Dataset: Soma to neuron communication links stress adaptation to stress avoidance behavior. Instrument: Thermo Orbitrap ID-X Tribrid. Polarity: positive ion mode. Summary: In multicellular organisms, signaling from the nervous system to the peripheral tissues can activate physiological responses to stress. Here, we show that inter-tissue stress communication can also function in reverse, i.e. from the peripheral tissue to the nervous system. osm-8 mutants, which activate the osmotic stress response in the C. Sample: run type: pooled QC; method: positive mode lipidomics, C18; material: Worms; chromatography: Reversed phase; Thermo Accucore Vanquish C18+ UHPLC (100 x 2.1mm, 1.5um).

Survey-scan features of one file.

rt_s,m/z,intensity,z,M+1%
238,1071.2069,2.7e5,-,-
238,832.5123,2.5e5,1,48
238,714.8078,2.3e5,-,-
238,782.4972,1.8e5,-,-
240,676.4183,7.7e5,1,37
240,714.4717,6.2e5,-,-
240,678.4346,4.4e5,-,-
240,326.3054,3.8e5,-,-
240,554.1758,2.6e5,-,-
240,512.4674,2.4e5,-,-
240,764.4862,2.0e5,-,-
240,371.1013,1.9e5,-,-
240,905.5576,1.8e5,1,65
240,427.3031,1.7e5,-,-
240,762.4902,1.7e5,-,-
240,790.5224,1.5e5,-,-
241,854.5541,7.3e5,-,-
241,540.4471,5.7e5,1,31
241,508.3393,4.5e5,-,-
241,622.4079,4.2e5,1,43
241,713.4583,3.0e5,-,-
241,632.3919,2.7e5,-,-
241,776.5072,1.5e5,-,-
243,550.3867,1.2e6,1,36
243,452.3137,6.1e5,-,-
243,353.3414,4.8e5,-,-
243,476.0681,2.3e5,2,68
243,879.5586,1.6e5,-,-
244,870.5489,1.1e6,1,53
244,726.4704,1.1e6,1,46
244,496.4208,5.5e5,1,23
244,715.4745,2.2e5,-,-
244,566.3447,2.0e5,-,-
244,844.4951,1.7e5,-,-
246,559.3953,1.4e6,1,34
246,448.3633,1.2e6,1,26
246,453.3186,1.2e6,1,20
246,852.5383,1.1e6,1,50
246,951.1290,1.0e6,2,116
246,331.2057,9.9e5,-,-
246,413.3261,8.8e5,1,28
246,501.3422,8.2e5,-,-
246,588.4470,7.7e5,-,-
246,634.4220,7.5e5,3,138
246,431.3367,6.2e5,-,-
246,441.3210,6.0e5,-,-
246,814.5231,5.1e5,1,46
246,476.3946,4.8e5,-,-
246,384.3472,3.6e5,-,-
246,476.3195,3.6e5,-,-
246,544.3846,3.2e5,-,-
246,381.2998,2.9e5,-,-
246,602.4627,2.9e5,-,-
246,535.8459,2.9e5,2,77
246,560.4153,2.7e5,-,-
246,816.5391,2.7e5,1,60
246,440.4098,2.4e5,-,-
246,574.4313,2.0e5,-,-
247,578.0394,1.3e6,3,112
247,1069.6819,6.0e5,1,62
247,433.7815,3.3e5,-,-
247,442.3891,2.8e5,-,-
247,434.0322,2.6e5,-,-
247,367.2268,2.1e5,-,-
247,770.4965,1.9e5,-,-
249,700.4547,1.3e6,1,39
249,676.4546,9.5e5,1,42
249,452.3945,5.8e5,-,-
249,1133.7209,5.0e5,1,63
249,728.4869,4.3e5,1,57
249,567.3639,4.3e5,2,62
249,580.3600,2.3e5,-,-
250,840.5168,1.3e6,1,52
250,900.5344,1.1e6,1,51
250,508.3394,5.0e5,-,-
250,450.7710,4.0e5,2,73
250,738.4705,2.5e5,-,-
250,878.5539,2.5e5,-,-
250,777.1629,1.8e5,-,-
250,716.4863,1.6e5,-,-
252,509.3444,4.1e5,-,-
252,504.3896,2.2e5,-,-
252,1080.1663,2.2e5,2,153
252,720.4460,2.0e5,-,-
252,664.4187,1.7e5,-,-
252,750.4910,1.7e5,-,-
252,804.5384,1.7e5,1,43
252,882.5479,1.5e5,-,-
253,846.5493,4.3e5,1,52
253,635.4253,2.8e5,-,-
253,408.3683,2.5e5,-,-
253,860.5651,2.4e5,1,54
253,880.5087,1.9e5,1,68
253,395.3517,1.7e5,-,-
255,858.5494,2.2e5,-,-
255,778.5030,1.8e5,-,-
255,347.2260,1.5e5,-,-
256,521.6572,7.7e5,3,104
256,702.4708,2.7e5,1,51
256,704.4866,1.7e5,-,-
256,776.5436,1.6e5,-,-
256,415.3204,1.5e5,-,-
256,379.3570,1.4e5,-,-
258,480.3448,1.6e6,-,-
258,606.3764,4.8e5,1,33
258,538.3867,4.1e5,-,-
258,842.5545,2.8e5,1,46
258,720.7808,2.3e5,-,-
258,1031.1612,2.1e5,-,-
258,758.4970,2.0e5,1,43
258,331.2058,1.9e5,-,-
258,718.4655,1.9e5,-,-
258,939.0779,1.7e5,-,-
259,834.5279,8.1e5,1,44
259,796.5123,5.7e5,1,49
259,830.5544,4.9e5,1,45
259,752.4850,4.8e5,-,-
259,816.5176,3.7e5,1,55
259,752.8185,2.7e5,-,-
259,995.5931,2.6e5,2,116
259,690.4706,2.4e5,1,33
259,1127.7206,2.4e5,2,106
259,792.5383,2.1e5,-,-
259,752.1498,2.0e5,-,-
259,658.4077,1.7e5,-,-
259,364.3429,1.7e5,-,-
261,608.3926,3.8e5,-,-
261,398.3993,3.6e5,-,-
261,340.3938,3.4e5,-,-
261,564.3638,1.7e5,-,-
262,840.5385,3.7e5,-,-
262,654.3320,2.7e5,-,-
264,399.3105,1.1e6,1,29
264,444.3684,5.2e5,-,-
264,945.5850,2.6e5,2,89
264,510.3917,2.5e5,-,-
264,421.2923,2.4e5,-,-
264,431.3842,2.2e5,-,-
264,287.1853,1.9e5,-,-
264,1030.1578,1.7e5,2,134
265,496.3398,5.7e5,-,-
265,554.4627,2.5e5,-,-
265,630.7255,1.8e5,-,-
267,355.2268,3.8e5,-,-
267,822.5285,3.2e5,1,52
267,874.5807,3.2e5,1,59
267,786.5282,2.8e5,1,53
267,760.5125,1.7e5,1,54
269,488.3113,4.7e5,-,-
270,836.5435,1.6e6,1,56
270,860.5432,1.1e6,1,58
270,766.5019,5.4e5,1,43
270,884.5646,4.3e5,1,55
270,646.4070,2.8e5,-,-
270,510.4365,2.8e5,-,-
272,810.5279,3.8e5,1,48
273,740.4860,4.9e5,1,41
273,784.5125,3.7e5,1,45
273,856.5685,3.5e5,1,59
273,886.5791,1.8e5,-,-
275,399.3105,1.1e6,1,27
275,496.3398,9.5e5,-,-
275,842.5326,9.4e5,1,56
275,444.3684,4.2e5,-,-
275,490.3270,4.1e5,-,-
275,421.2925,2.6e5,-,-
275,466.4102,2.3e5,-,-
275,340.3574,2.1e5,-,-
275,792.5185,1.9e5,1,57
276,1008.1448,1.3e6,2,127
276,672.4326,8.5e5,-,-
276,818.5545,7.4e5,1,44
276,673.1011,7.1e5,-,-
276,1009.6493,4.8e5,-,-
276,728.8145,4.8e5,3,132
276,676.9335,4.0e5,1,55
276,1092.7186,4.0e5,2,173
276,855.5575,3.8e5,-,-
276,504.8268,3.0e5,2,38
276,546.8628,3.0e5,2,74
276,505.0777,2.9e5,-,-
276,1010.1509,2.2e5,-,-
276,1353.8629,2.0e5,1,92
278,564.4022,2.8e5,-,-
278,547.1135,2.6e5,-,-
278,742.5023,2.2e5,1,46
279,474.3137,7.3e5,1,37
279,519.3711,6.4e5,1,38
279,774.5278,3.3e5,1,61
279,561.4182,3.0e5,-,-
279,385.2374,2.4e5,-,-
279,532.3663,2.2e5,-,-
279,367.2268,1.8e5,-,-
281,902.3945,1.2e6,1,58
281,812.5437,6.8e5,1,48
281,930.4256,3.8e5,1,40
281,885.3671,3.5e5,1,64
281,628.1948,2.3e5,1,55
282,802.5595,5.1e5,1,53
282,395.3883,2.6e5,1,30
